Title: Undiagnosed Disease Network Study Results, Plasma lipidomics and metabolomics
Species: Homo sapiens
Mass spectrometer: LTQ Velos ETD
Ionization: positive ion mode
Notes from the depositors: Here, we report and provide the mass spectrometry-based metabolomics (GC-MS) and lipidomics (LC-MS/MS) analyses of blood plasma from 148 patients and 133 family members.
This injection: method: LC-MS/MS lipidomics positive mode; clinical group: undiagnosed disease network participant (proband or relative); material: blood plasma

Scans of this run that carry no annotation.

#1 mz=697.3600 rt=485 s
Mass	530.828	581.245	637.291	638.388	639.186	659.319	660.339	667.257
abundance	13	15	999	441	22	216	73	28

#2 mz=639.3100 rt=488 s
Mass	337.024	338.027	339.029	393.086	394.090	395.092	470.119	471.124	525.179	526.184	527.186	582.246	583.249	639.311
abundance	30	29	23	43	80	78	22	30	17	133	313	228	999	153

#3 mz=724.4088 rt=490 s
Mass	375.416	422.414	454.332	463.566	570.440	588.359	621.294	637.300	638.143	639.564	661.421	664.675	665.434	674.726	675.614	679.265	690.607	706.634
abundance	26	24	39	24	37	26	99	999	71	56	44	80	62	38	121	33	113	88

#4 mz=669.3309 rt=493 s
Mass	181.026	189.031	227.047	245.094	283.110	297.125	313.120	339.172	353.188	369.183	370.186	383.199	501.144	557.207	558.209	613.270	614.274	669.333
abundance	184	30	30	79	125	18	293	30	29	999	73	33	40	539	51	943	112	440

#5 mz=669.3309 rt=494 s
Mass	369.146	557.189	613.248
abundance	113	114	999

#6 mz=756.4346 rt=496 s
Mass	181.026	245.093	283.109	313.120	339.172	353.187	369.182	383.197	557.206	613.269	669.331
abundance	33	16	41	98	12	10	484	15	297	999	956

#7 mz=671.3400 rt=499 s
Mass	181.026	182.029	245.093	283.109	284.112	313.120	314.123	315.126	369.182	370.186	371.189	557.207	558.210	559.213	613.267	614.272	615.275	671.337
abundance	176	52	58	68	70	192	178	90	442	663	422	72	333	454	53	501	999	530

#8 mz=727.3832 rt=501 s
Mass	169.975	198.787	270.799	306.317	369.181	397.247	440.361	515.889	550.326	557.212	575.139	613.270	650.667	658.830	669.331
abundance	56	78	63	60	298	69	69	65	64	117	69	560	57	83	999

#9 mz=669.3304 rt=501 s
Mass	181.026	189.031	227.047	245.094	257.059	283.110	295.109	297.125	313.120	327.137	339.172	353.189	369.182	383.198	501.144	557.206	613.269	669.332
abundance	185	28	29	79	14	128	16	17	306	15	29	25	999	32	40	568	999	448

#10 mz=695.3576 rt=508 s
Mass	509.323	549.465	591.370	592.282	597.382	610.305	611.153	613.216	632.389	634.263	635.451	636.211	637.373	639.448	651.401	666.445	677.420	678.421
abundance	130	112	108	213	103	610	316	999	222	104	264	225	884	142	131	121	410	222

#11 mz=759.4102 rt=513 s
Mass	184.073	189.031	241.062	245.094	301.157	345.148	360.842	371.197	401.208	450.297	513.492	701.357
abundance	141	32	98	166	19	13	10	36	999	10	11	134

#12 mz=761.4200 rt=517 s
Mass	164.920	184.073	185.076	189.029	232.908	245.093	246.097	273.772	322.892	401.208	402.212	403.215	418.934	637.361	677.304	679.436	679.626	703.368
abundance	126	999	135	80	73	273	100	70	65	513	966	620	76	75	115	99	91	261

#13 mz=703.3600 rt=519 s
Mass	101.059	189.031	190.034	191.036	241.062	242.066	243.068	245.093	246.097	247.099	301.159	302.159	315.132	347.152	372.202	401.208	402.212	403.214
abundance	24	226	84	30	282	187	71	438	352	129	24	29	18	19	20	605	999	820

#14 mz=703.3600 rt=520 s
Mass	188.995	189.967	240.979	242.066	245.077	246.005	247.000	371.171	372.134	373.169	401.146	402.161	403.159	643.269	644.403	646.271	647.254	685.411
abundance	36	14	31	24	41	32	13	22	31	22	650	999	763	25	15	34	87	17

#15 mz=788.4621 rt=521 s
Mass	128.953	184.073	185.077	189.032	241.062	245.094	301.156	345.147	371.199	401.208	645.294	701.358	788.453
abundance	16	243	14	47	123	196	25	16	28	999	14	106	12

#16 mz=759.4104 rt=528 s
Mass	184.073	222.766	233.984	241.062	245.094	371.199	401.208	405.194	415.662	427.873	611.989	701.355
abundance	977	35	41	87	156	50	999	36	35	37	37	110

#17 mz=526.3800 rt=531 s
Mass	104.107	105.110	125.000	184.073	185.077	186.078	508.366	526.377
abundance	39	10	16	999	400	269	39	31

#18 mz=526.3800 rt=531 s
Mass	125.073	184.098	185.101	186.078	506.422	507.439	508.414	509.361
abundance	18	716	330	251	36	97	999	17

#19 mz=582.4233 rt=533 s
Mass	270.092	371.084	465.286	495.437	497.400	498.381	501.147	522.250	523.235	524.382	525.143	526.150	527.174	563.498	564.418	565.436	573.685	574.441
abundance	62	126	48	61	101	242	72	66	61	983	210	999	101	58	187	250	323	60

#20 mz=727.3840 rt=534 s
Mass	423.124	493.187	542.380	546.397	579.807	623.498	624.288	629.148	639.043	640.445	650.355	659.189	666.718	668.331	669.349	674.396	705.966	709.560
abundance	129	103	137	161	104	128	130	97	88	301	90	266	88	233	999	162	458	88

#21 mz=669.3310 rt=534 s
Mass	181.026	189.031	227.047	241.063	245.094	257.057	283.110	297.125	313.120	327.135	339.172	353.188	369.183	383.198	501.144	557.207	613.270	669.332
abundance	191	32	30	14	79	15	121	15	323	17	32	25	999	32	40	544	919	409

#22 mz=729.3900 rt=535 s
Mass	473.334	546.547	547.427	573.845	613.284	614.354	626.370	643.638	644.485	647.134	653.360	669.449	670.310	671.350	678.155	693.188	711.580	722.886
abundance	40	54	20	25	73	180	100	23	130	141	68	313	999	666	23	46	32	32

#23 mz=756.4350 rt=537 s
Mass	181.026	227.046	245.093	283.109	313.120	339.172	353.187	369.182	383.197	501.139	557.206	613.269	669.331
abundance	46	10	38	62	185	16	16	542	24	26	451	999	658

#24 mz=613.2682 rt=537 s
Mass	175.016	181.026	189.031	227.047	239.047	241.062	245.094	257.057	283.109	297.125	313.120	327.136	353.187	369.183	383.198	501.143	557.206	613.269
abundance	21	80	50	55	23	17	81	21	129	28	999	26	17	295	21	81	812	338

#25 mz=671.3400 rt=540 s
Mass	181.026	182.029	245.094	246.097	283.110	284.113	313.120	314.124	315.126	369.183	370.186	371.189	557.206	558.211	559.213	614.272	615.275	671.338
abundance	164	40	47	33	68	71	144	184	87	388	620	463	49	266	458	386	999	555

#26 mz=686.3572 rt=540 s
Mass	110.856	128.953	153.869	164.921	184.074	317.335	334.040	343.225	408.785	465.819	487.272	544.067	561.445	606.785
abundance	263	999	253	367	391	317	265	343	327	299	349	257	276	302

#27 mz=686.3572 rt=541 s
Mass	355.122	429.023	431.092	496.428	546.428	601.210	602.137	604.083	605.142	610.421	626.182	627.415	628.441	629.274	642.291	643.184	668.452	669.424
abundance	126	130	198	167	636	554	180	274	858	249	507	389	422	158	156	113	281	999

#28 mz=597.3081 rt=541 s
Mass	128.954	137.060	212.107	357.020	357.148	367.853	565.384	579.438	597.304
abundance	596	916	210	264	347	284	999	459	235

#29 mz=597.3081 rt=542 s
Mass	403.423	404.405	454.160	497.463	513.165	515.202	537.260	539.354	543.510	544.518	553.096	561.220	562.234	565.503	578.463	579.451	580.572	585.509
abundance	335	999	61	103	124	385	205	233	118	732	53	59	62	492	106	930	70	58

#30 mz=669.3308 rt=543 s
Mass	175.015	181.026	189.031	227.047	245.094	257.058	283.109	297.124	313.120	327.135	339.173	353.187	369.182	383.198	501.144	557.207	613.269	669.332
abundance	14	179	32	35	73	14	119	17	308	19	29	25	999	36	44	528	939	418

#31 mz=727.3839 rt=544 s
Mass	476.431	503.423	563.927	591.558	596.974	611.459	624.461	629.834	631.622	642.243	645.263	653.589	667.066	668.702	669.407	679.269	709.497	710.681
abundance	75	108	75	78	56	415	126	64	104	999	547	64	55	204	734	116	387	158

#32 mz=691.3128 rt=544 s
Mass	104.107	125.000	184.073	185.077	691.312
abundance	8	12	673	46	999

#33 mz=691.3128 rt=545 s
Mass	183.992	185.046	546.352	548.428	592.591	593.556	606.107	607.195	609.085	630.782	631.599	633.389	635.366	649.725	659.428	673.508	674.451	691.303
abundance	438	21	100	19	25	40	36	15	40	15	34	24	23	11	14	31	20	999

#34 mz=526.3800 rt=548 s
Mass	104.107	105.110	106.110	125.000	184.073	185.077	186.078	258.109	342.308	343.312	507.364	508.367	526.378
abundance	420	129	17	17	999	350	225	13	13	18	34	105	238

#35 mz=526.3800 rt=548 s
Mass	184.055	185.054	186.105	506.457	507.402	508.348
abundance	316	108	41	36	999	782

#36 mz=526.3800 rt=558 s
Mass	104.107	105.110	106.110	125.000	184.073	185.077	186.078	258.109	259.113	343.313	508.367	526.378
abundance	466	142	16	16	999	379	292	15	10	23	131	307

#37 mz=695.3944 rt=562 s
Mass	109.110	112.942	128.954	139.937	163.007	170.867	218.813	290.945	318.741	349.700	353.187	525.216	581.279	591.404	594.717	637.341	663.176	695.397
abundance	21	20	27	21	19	19	20	20	19	19	155	34	365	21	19	999	21	154

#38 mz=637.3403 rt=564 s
Mass	147.117	165.031	229.099	239.083	241.062	297.125	337.024	353.187	393.086	469.159	525.162	525.222	581.203	581.284	637.342
abundance	11	136	24	21	65	123	19	999	45	11	47	236	85	941	935

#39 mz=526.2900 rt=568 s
Mass	104.107	105.110	167.980	184.073	185.077	185.990	186.078	465.235	483.246	507.363	526.288
abundance	55	18	229	111	35	25	14	999	43	14	692

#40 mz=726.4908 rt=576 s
Mass	623.368	641.336	642.336	644.188	645.364	649.536	666.468	667.512	668.410	669.420	676.497	677.496	692.510	694.438	695.493	708.431	709.371	717.763
abundance	62	41	40	40	30	96	47	91	41	40	232	999	938	384	25	46	24	42

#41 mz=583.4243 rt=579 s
Mass	215.007	418.127	467.444	470.656	495.233	498.460	501.279	509.111	523.362	524.630	525.280	526.561	527.195	539.322	545.280	565.228	566.420	583.429
abundance	668	203	142	153	140	235	262	272	660	235	378	182	757	205	151	899	610	999

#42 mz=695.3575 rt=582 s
Mass	313.361	327.152	397.154	425.174	451.760	453.240	471.242	495.289	524.536	561.477	589.609	607.664	613.426	620.876	621.505	657.903	677.600	686.678
abundance	323	345	451	269	584	850	613	349	208	207	249	229	999	369	458	336	404	630

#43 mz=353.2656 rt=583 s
Mass	95.044	137.120	149.187	152.861	172.106	181.105	237.229	251.144	261.311	265.170	279.242	291.313	292.310	293.042	307.383	317.320	323.244	335.273
abundance	50	47	47	64	44	45	46	105	135	74	164	50	68	98	204	188	44	999

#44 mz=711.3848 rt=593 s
Mass	128.953	181.026	219.175	241.003	319.027	369.182	447.169	528.437	597.271	621.312	651.385	653.327	653.408
abundance	22	55	15	10	11	999	340	15	29	73	124	53	20

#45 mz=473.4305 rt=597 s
Mass	131.130	149.184	163.121	173.095	181.130	191.125	198.210	209.198	226.178	227.212	228.134	244.075	286.159	315.344	340.341	387.956	417.245	455.382
abundance	112	83	201	553	53	140	148	169	181	91	246	999	232	116	60	54	280	66

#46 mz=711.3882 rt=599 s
Mass	124.849	128.953	140.057	168.011	179.088	317.063	357.435	369.182	376.681	430.479	447.168	485.286	486.586	508.150	579.250	621.313	651.379	675.373
abundance	39	133	34	41	41	39	40	999	35	40	263	40	43	43	44	60	103	46

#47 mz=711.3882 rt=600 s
Mass	369.226	447.325	470.448	571.114	597.322	608.433	613.785	626.198	627.084	629.109	629.930	638.472	651.412	652.579	653.383	667.003	679.520	693.311
abundance	127	24	17	20	25	17	35	79	64	60	25	19	73	158	999	16	24	75

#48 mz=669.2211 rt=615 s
Mass	369.078	389.309	535.374	539.410	558.529	568.852	583.958	585.151	586.967	608.252	609.243	610.413	611.460	613.308	624.820	650.713	651.536	661.404
abundance	105	152	140	149	99	112	635	144	616	173	612	258	353	999	155	277	243	313

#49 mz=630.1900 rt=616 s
Mass	223.125	224.044	225.185	355.145	356.131	357.155	371.095	372.112	373.112	445.179	446.184	447.164	510.421	545.082	595.182	611.739	612.578	613.424
abundance	500	159	259	206	143	265	681	412	999	208	293	678	179	235	738	141	319	260

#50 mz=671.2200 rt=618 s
Mass	415.210	419.344	451.349	513.010	549.536	569.428	579.428	586.250	586.943	588.377	589.247	611.256	613.037	613.684	627.588	644.260	652.408	653.561
abundance	152	160	142	195	983	162	229	260	148	209	323	999	643	259	193	141	192	409

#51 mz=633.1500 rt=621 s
Mass	264.289	341.325	491.339	509.112	511.288	548.092	548.944	551.193	552.061	573.480	575.149	589.170	590.190	591.165	601.554	614.671	615.633	616.472
abundance	379	136	104	86	129	764	240	496	162	610	656	352	105	160	108	597	999	114

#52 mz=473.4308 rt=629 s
Mass	163.100	173.065	181.118	193.101	198.192	226.191	227.114	228.149	244.199	271.175	286.186	314.187	315.228	340.320	413.139	417.119	418.324	455.293
abundance	215	279	178	198	479	142	268	948	999	140	792	273	159	167	127	511	147	155

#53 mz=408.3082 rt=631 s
Mass	220.200	221.149	222.174	249.181	250.203	265.140	266.161	294.203	321.201	322.977	323.894	327.019	349.219	350.352	362.308	366.338	390.381	391.302
abundance	284	468	300	468	833	148	733	138	483	502	312	929	165	195	999	239	868	619

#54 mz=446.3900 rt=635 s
Mass	166.034	327.335	359.242	360.861	361.940	364.066	365.138	369.423	386.221	386.931	388.031	388.993	402.745	411.265	428.298	429.385	430.258	437.491
abundance	181	130	122	999	347	729	488	151	311	154	150	243	240	143	742	940	895	179

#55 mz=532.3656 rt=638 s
Mass	413.998	415.361	417.016	445.321	446.513	450.235	450.931	454.874	472.277	473.237	474.487	475.175	495.593	496.545	505.832	513.842	514.483	515.419
abundance	92	77	109	87	173	94	108	84	174	281	374	128	108	120	80	321	438	999

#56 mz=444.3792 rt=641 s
Mass	200.195	238.251	281.224	310.278	311.342	325.119	359.704	384.240	385.254	386.208	387.697	403.691	408.366	420.788	426.347	427.310	429.218	435.283
abundance	64	58	55	340	750	103	121	999	111	508	59	169	58	55	515	547	181	74

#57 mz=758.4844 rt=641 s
Mass	125.000	146.982	184.073	194.954	357.148	476.277	575.428	695.294	699.422	699.920	702.403
abundance	25	31	999	10	14	15	454	10	110	48	16

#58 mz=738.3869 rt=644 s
Mass	229.002	439.310	454.342	455.299	456.426	548.221	578.810	614.704	679.133	680.593	719.670	720.505	721.491
abundance	29	10	13	43	11	999	14	10	29	16	17	40	14

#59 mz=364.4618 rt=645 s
Mass	181.199	185.087	203.125	224.740	245.230	248.252	271.953	276.021	277.276	290.224	301.809	305.149	307.079	309.208	322.262	346.270	347.321	355.711
abundance	96	152	305	121	88	152	95	81	213	98	104	411	120	463	128	999	923	222

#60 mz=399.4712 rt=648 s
Mass	95.085	101.096	106.849	143.010	158.912	185.923	199.073	200.114	206.027	213.054	236.147	296.294	299.163	311.294	315.793	362.805	381.317	391.392
abundance	123	161	100	244	97	100	949	96	97	999	104	403	160	377	98	102	210	101

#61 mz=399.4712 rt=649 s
Mass	129.118	199.141	255.258	273.320	287.216	296.333	299.134	300.267	311.324	341.327	343.301	353.412	357.393	358.443	363.403	376.464	381.286	382.348
abundance	20	154	29	46	18	66	999	58	183	24	55	48	18	511	19	99	206	49

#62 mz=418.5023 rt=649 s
Mass	98.975	187.087	376.456	377.459	406.668
abundance	25	18	999	243	14

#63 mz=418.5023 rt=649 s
Mass	221.251	264.264	287.264	301.218	306.239	332.844	359.428	360.380	361.161	362.230	376.367	377.466	381.979	383.125	400.292	401.379	409.072	411.398
abundance	18	37	18	19	20	15	902	117	13	21	999	248	40	21	65	116	32	14

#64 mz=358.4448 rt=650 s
Mass	295.973
abundance	999

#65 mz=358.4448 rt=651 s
Mass	124.125	149.160	198.101	240.120	245.811	257.262	268.162	276.325	283.331	284.332	298.072	299.270	300.272	303.316	313.386	314.174	340.347	341.317
abundance	150	129	192	603	110	253	134	113	120	213	223	432	335	221	331	625	999	660

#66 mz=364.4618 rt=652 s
Mass	247.228	248.221	262.279	278.932	280.154	281.975	290.281	301.277	304.215	305.368	306.287	307.155	308.339	320.698	323.290	336.366	346.297	347.357
abundance	187	98	126	182	107	223	374	115	398	224	346	99	156	95	289	220	999	948

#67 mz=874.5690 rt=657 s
Mass	568.237	575.641	577.631	601.500	788.680	789.443	791.664	792.525	793.256	814.191	815.760	816.624	817.413	818.600	830.534	842.797	856.627	857.664
abundance	151	245	258	520	105	999	117	767	504	428	262	319	119	154	185	143	581	507

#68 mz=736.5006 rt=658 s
Mass	184.176	329.386	429.157	569.408	593.351	617.486	651.314	652.198	654.391	655.334	676.504	678.462	679.430	693.376	704.248	718.608	719.541	727.326
abundance	117	117	130	146	180	115	999	246	272	283	216	448	137	113	127	333	248	132

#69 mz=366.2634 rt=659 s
Mass	88.114	138.110	156.118	168.056	204.032	223.167	251.075	279.156	281.001	305.957	307.280	308.248	309.237	325.306	330.211	331.345	348.287	349.264
abundance	564	74	49	56	49	51	76	999	50	163	326	70	127	51	48	178	525	596

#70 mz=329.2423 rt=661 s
Mass	128.964	176.995	181.035	197.187	227.283	244.118	247.021	251.022	253.018	255.059	268.177	269.127	270.085	271.056	283.201	310.268	311.291	312.321
abundance	47	41	72	53	49	44	166	132	262	85	102	218	45	99	73	107	999	284

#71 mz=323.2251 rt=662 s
Mass	135.151	139.163	169.122	183.134	195.190	205.222	208.137	231.182	235.203	245.311	249.297	263.219	265.228	277.269	281.238	287.325	305.254	306.282
abundance	69	77	80	53	52	79	50	79	71	78	60	268	214	221	105	212	999	249

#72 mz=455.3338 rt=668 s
Mass	137.085	243.151	297.250	321.180	339.166	352.359	370.993	372.956	381.262	395.205	397.194	398.064	413.192	420.317	437.413	438.322	445.815	455.329
abundance	14	13	18	12	24	15	180	78	17	72	59	27	44	14	130	37	18	999

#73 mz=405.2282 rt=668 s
Mass	109.876	128.954	134.131	139.917	162.049	164.920	234.918	240.908	262.898	262.982	292.214	365.971	405.229
abundance	54	618	59	57	76	213	240	74	85	93	57	60	999

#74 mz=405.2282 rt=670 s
Mass	248.312	250.052	251.106	263.051	293.360	318.822	320.064	321.107	323.061	324.140	344.370	345.061	347.139	349.390	362.098	373.406	387.230	388.245
abundance	66	125	65	76	145	120	261	313	211	67	110	206	287	90	102	61	999	199
